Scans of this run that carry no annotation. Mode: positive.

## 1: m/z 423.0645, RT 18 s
strong (>30%): 203.0520 365.1050
medium (5-30%): 185.0420 366.1089
weak (<5%): 186.0451 204.0564 367.1141

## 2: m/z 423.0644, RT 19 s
strong (>30%): 203.0525 365.1050
medium (5-30%): 185.0404 366.1071
weak (<5%): 204.0580

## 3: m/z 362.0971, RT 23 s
strong (>30%): 203.0526
medium (5-30%): 85.0293 127.0384 185.0412
weak (<5%): 97.0286 145.0485 163.0615 200.0433 219.0157 279.0397

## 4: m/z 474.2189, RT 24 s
strong (>30%): 86.0973 132.1014
medium (5-30%): 130.0499 130.0849 133.1068 136.0603 152.0680 291.0942
weak (<5%): 127.0379 170.0790

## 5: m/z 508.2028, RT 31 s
strong (>30%): 120.0805 166.0862
medium (5-30%): 121.0841 149.0614 167.0889 291.0941
weak (<5%): 131.0484 292.0964

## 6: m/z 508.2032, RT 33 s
strong (>30%): 120.0808 166.0859
medium (5-30%): 121.0841 149.0579 167.0902 289.1238 291.0935
weak (<5%): 290.1283 292.0988

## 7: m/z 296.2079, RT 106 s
strong (>30%): 219.1495 237.1593
medium (5-30%): 120.0813 162.1152 201.1375 217.1377 261.1681 262.1484 279.1877 296.2094

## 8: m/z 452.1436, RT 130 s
strong (>30%): 87.0438 115.0395 121.0653 133.0489 150.0762 163.0779 175.0739 237.0285 339.0755 357.0844

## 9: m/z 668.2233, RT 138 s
strong (>30%): 622.0290
medium (5-30%): 452.1449 623.0326
weak (<5%): 357.0872 383.1078 386.1246 453.1494 471.1133 540.0035 624.0350

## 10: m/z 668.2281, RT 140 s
strong (>30%): 622.0287
medium (5-30%): 452.1447 540.0070 623.0300
weak (<5%): 339.0833 357.0853 386.1164 471.1229 489.1297 621.9172

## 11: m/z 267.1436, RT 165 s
strong (>30%): 234.0937 265.1119
medium (5-30%): 148.0722 149.0817 166.0878 176.0715 194.0789 208.0969 235.0997 236.0937

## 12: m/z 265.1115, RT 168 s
strong (>30%): 234.0930 265.1117
medium (5-30%): 149.0851 235.0956 236.0908 247.1037
weak (<5%): 150.0391 166.0928 176.0726 190.0993

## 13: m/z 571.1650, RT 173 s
strong (>30%): 571.1650
medium (5-30%): 427.1161 461.1210 509.1640 510.1722
weak (<5%): 409.1055

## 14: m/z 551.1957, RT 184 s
strong (>30%): 551.1947
medium (5-30%): 407.1520 489.1951
weak (<5%): 309.0822 408.1548 419.1464 449.1701 490.1968 491.1732 507.1362

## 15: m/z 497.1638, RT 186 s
strong (>30%): 497.1631
medium (5-30%): 147.0452 365.1183
weak (<5%): 165.0553

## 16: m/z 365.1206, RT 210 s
strong (>30%): 365.1201
medium (5-30%): 121.0662 124.0381 158.9982 185.0436 203.0528
weak (<5%): 237.0276

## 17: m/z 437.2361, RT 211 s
strong (>30%): 151.0387 437.2365
medium (5-30%): 124.0373 152.0416
weak (<5%): 125.0600 147.0428 169.0531 268.0804

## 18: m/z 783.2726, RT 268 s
strong (>30%): 207.0648
medium (5-30%): 127.0379 145.0495 175.0385 208.0690 321.0990
weak (<5%): 163.0595 253.1047 271.0820 513.1470

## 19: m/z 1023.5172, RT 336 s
strong (>30%): 111.0437 171.0669 231.0849 419.3309 437.3413 438.3436 455.3520
medium (5-30%): 255.0847 420.3297 456.3534

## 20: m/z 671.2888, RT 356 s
strong (>30%): 671.2897
weak (<5%): 337.1126 576.5200 622.0280 623.0241 624.0384

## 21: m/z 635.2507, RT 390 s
strong (>30%): 473.1976 635.2499
medium (5-30%): 280.9725 298.9848 316.9960 337.2036 455.1848 474.2018 491.2070
weak (<5%): 373.0189

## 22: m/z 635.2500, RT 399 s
strong (>30%): 473.1976
medium (5-30%): 455.1827 473.1477 474.1994 635.2538
weak (<5%): 337.2723

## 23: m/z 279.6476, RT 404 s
strong (>30%): 125.0003 184.0729 216.9790 240.0993
medium (5-30%): 86.0975 104.1067 172.9535 180.9553 181.0269 198.9666

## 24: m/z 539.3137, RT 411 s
strong (>30%): 104.1072 483.2489
medium (5-30%): 86.0974 146.9824 184.0729 337.2737 473.1990 484.2518 502.3299 539.3145

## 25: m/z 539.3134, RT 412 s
strong (>30%): 104.1067 483.2490
medium (5-30%): 146.9821 184.0741 337.2051 337.2703 473.2007 484.2528 502.3259 539.3115

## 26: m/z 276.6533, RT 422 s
strong (>30%): 104.1056 167.0844 184.0732
medium (5-30%): 124.9999 131.0014 149.0119 154.9384 195.0797 198.9701 216.9799

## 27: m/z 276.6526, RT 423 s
strong (>30%): 136.9298 184.0737
medium (5-30%): 104.1070 112.9932 139.0317 154.9399 190.9601 198.9684 216.9764 246.9918

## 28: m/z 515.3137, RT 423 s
strong (>30%): 104.1078 459.2480
medium (5-30%): 86.0973 146.9827 184.0742 240.0988 313.2725 460.2512 478.3286 515.3140

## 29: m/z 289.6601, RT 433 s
strong (>30%): 104.1076 184.0741 214.9410 216.9785 256.0036
medium (5-30%): 112.9928 131.0034 196.9324 237.9944 240.0968

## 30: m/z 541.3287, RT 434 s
strong (>30%): 485.2639 539.3188
medium (5-30%): 104.1076 184.0741 339.2904 486.2686 541.3293
weak (<5%): 146.9799 339.2200 504.3448

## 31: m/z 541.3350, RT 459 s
strong (>30%): 541.3352
medium (5-30%): 104.1068 184.0741 341.3068 487.2840 506.3601
weak (<5%): 146.9819 158.9975 177.0073 339.2216

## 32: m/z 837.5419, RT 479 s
strong (>30%): 577.5203 578.5224
medium (5-30%): 239.2384 265.2543 575.5037 576.5057 579.5250
weak (<5%): 95.0858 109.1019 184.0725

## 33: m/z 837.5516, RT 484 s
strong (>30%): 184.0733 577.5198 578.5240
medium (5-30%): 239.2380 265.2522 575.5032 576.5019 579.5275 834.5797
weak (<5%): 313.2717

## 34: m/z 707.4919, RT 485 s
strong (>30%): 707.4923
medium (5-30%): 184.0738
weak (<5%): 185.0763 247.2081 291.2318 337.2051 704.4878 705.4990

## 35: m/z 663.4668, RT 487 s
strong (>30%): 663.4660
medium (5-30%): 184.0748 622.0280
weak (<5%): 133.0854 165.0945 270.3160

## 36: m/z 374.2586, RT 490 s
strong (>30%): 337.2054
medium (5-30%): 95.0869 131.0007 149.0119 167.0221 206.1280 263.2386 319.1970 338.2094 355.2169

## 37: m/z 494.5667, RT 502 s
strong (>30%): 494.5660
medium (5-30%): 184.0745 307.1135
weak (<5%): 251.0446 363.1744

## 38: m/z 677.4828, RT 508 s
strong (>30%): 677.4807
medium (5-30%): 577.5175
weak (<5%): 184.0712 350.2541 350.7592 353.2658 576.5168 578.5212 579.5242

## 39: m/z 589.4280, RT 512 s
strong (>30%): 411.3632 589.4291
medium (5-30%): 412.3676
weak (<5%): 157.1016 413.3637 429.3747 504.3380

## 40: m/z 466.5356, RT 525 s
strong (>30%): 466.5341
medium (5-30%): 159.0943 188.0708
weak (<5%): 146.0596 184.0737

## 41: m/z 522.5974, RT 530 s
strong (>30%): 522.5974
medium (5-30%): 184.0716 520.5835
weak (<5%): 270.3164

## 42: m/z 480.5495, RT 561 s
strong (>30%): 480.5506
weak (<5%): 184.0718 256.3034

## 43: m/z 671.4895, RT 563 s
strong (>30%): 671.4859
medium (5-30%): 575.5036 577.5136
weak (<5%): 184.0689 319.2216 375.2441 576.5041 668.4189 669.4499 669.9462

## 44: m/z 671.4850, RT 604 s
strong (>30%): 671.4843
medium (5-30%): 335.2181 391.2442 577.5200
weak (<5%): 336.2258 337.2791 575.5033 668.4053 669.4208 669.9342

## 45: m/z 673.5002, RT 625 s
strong (>30%): 673.5018
medium (5-30%): 335.2200 391.2477 577.5197
weak (<5%): 336.2220 339.2900 575.5046 578.5253 670.4722 671.4753

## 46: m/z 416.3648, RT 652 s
strong (>30%): 151.0752 416.3654
medium (5-30%): 150.0671 152.0807 191.1067
weak (<5%): 123.0800 164.0830 177.0918

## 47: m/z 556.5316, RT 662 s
strong (>30%): 264.2686 282.2811 538.5218
medium (5-30%): 252.2679 253.2751 256.2686 265.2734 283.2808 300.2914 539.5190

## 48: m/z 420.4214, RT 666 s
strong (>30%): 420.4196
medium (5-30%): 168.1401 332.3300
weak (<5%): 150.1288 151.1359 169.1425 309.3398 360.3700 392.4219 403.4120

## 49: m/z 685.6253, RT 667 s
strong (>30%): 384.3290 386.3408 387.3469
medium (5-30%): 385.3264 401.3530 403.3686 429.3695 647.3661 667.6144 668.6111

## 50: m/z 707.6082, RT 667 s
strong (>30%): 707.6058
medium (5-30%): 705.5882
weak (<5%): 429.3768 704.6356 705.5243

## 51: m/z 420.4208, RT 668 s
strong (>30%): 420.4209
medium (5-30%): 168.1371 332.3297 360.3653
weak (<5%): 151.1340 164.1460 169.1432 320.3297 333.3374 392.4236

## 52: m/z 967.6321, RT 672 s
strong (>30%): 967.6329
weak (<5%): 683.3682

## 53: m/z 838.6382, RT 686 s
strong (>30%): 838.6366
medium (5-30%): 615.4980
weak (<5%): 184.0741 575.4928 576.5040 616.5070

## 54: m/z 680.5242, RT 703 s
strong (>30%): 429.3714 430.3779
medium (5-30%): 163.1123 165.0912 219.1364 289.2167 431.3748 677.4102 678.4059 678.4404

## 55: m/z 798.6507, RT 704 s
strong (>30%): 184.0733 262.2542 600.5737
medium (5-30%): 263.2567 280.2643 601.5175 602.5838 618.5801 619.5847 780.6340

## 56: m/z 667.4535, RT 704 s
strong (>30%): 667.4485
medium (5-30%): 320.2971 409.2625
weak (<5%): 389.2499 429.3756 665.5308

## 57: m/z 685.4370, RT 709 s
strong (>30%): 685.4365

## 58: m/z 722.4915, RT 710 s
strong (>30%): 495.2669 551.3289 607.3922 663.4534 685.4356
medium (5-30%): 496.2695 552.3325 608.3942 664.4573 686.4403

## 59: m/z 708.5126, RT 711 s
strong (>30%): 495.2670 551.3298 607.3920 608.3973 663.4540 664.4575
medium (5-30%): 439.2039 496.2705 552.3307 609.4020

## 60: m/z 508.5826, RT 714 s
strong (>30%): 508.5818
weak (<5%): 381.3372

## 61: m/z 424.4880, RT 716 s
strong (>30%): 424.4863
medium (5-30%): 367.3566
weak (<5%): 367.3080 368.3590

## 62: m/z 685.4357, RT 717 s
strong (>30%): 685.4349
medium (5-30%): 684.4376 684.6287 685.6130

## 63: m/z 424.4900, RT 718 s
strong (>30%): 424.4868
medium (5-30%): 367.3592 368.3553

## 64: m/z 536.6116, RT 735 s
strong (>30%): 536.6144
medium (5-30%): 282.2785 534.5922
weak (<5%): 270.3178 281.2909 283.2812 284.3311 299.3066 492.5508

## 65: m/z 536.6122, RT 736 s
strong (>30%): 536.6135
medium (5-30%): 282.2797 534.5968
weak (<5%): 281.2943 299.3047 492.5542

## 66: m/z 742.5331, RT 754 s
strong (>30%): 184.0731 599.5046
medium (5-30%): 185.0779 600.5083 742.5417
weak (<5%): 263.2384 429.3775 476.3890 599.4491 739.6378

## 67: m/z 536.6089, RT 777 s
strong (>30%): 536.6110
medium (5-30%): 256.2652 282.2765 520.5731
weak (<5%): 284.2919 534.5871

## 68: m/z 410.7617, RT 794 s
strong (>30%): 337.2051
medium (5-30%): 125.0000 163.0150 184.0734 319.1941 338.2090 355.2147
weak (<5%): 180.9577 216.9784 356.2189

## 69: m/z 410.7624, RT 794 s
strong (>30%): 337.2052
medium (5-30%): 86.0972 124.9994 163.0160 184.0737 216.9783 319.1946 338.2078 355.2155
weak (<5%): 320.1998

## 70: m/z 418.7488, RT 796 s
strong (>30%): 124.9996 163.0158 184.0734 333.1515 335.1675
medium (5-30%): 86.0974 331.1345 336.1714 351.1615 353.1794

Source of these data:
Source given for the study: food metagenome
Instrument: maXis
Preparation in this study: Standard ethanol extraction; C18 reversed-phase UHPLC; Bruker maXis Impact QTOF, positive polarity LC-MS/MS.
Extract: ethanol
Method: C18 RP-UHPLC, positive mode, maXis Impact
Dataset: GFOP - Food - Plate11 grain nut
Accession: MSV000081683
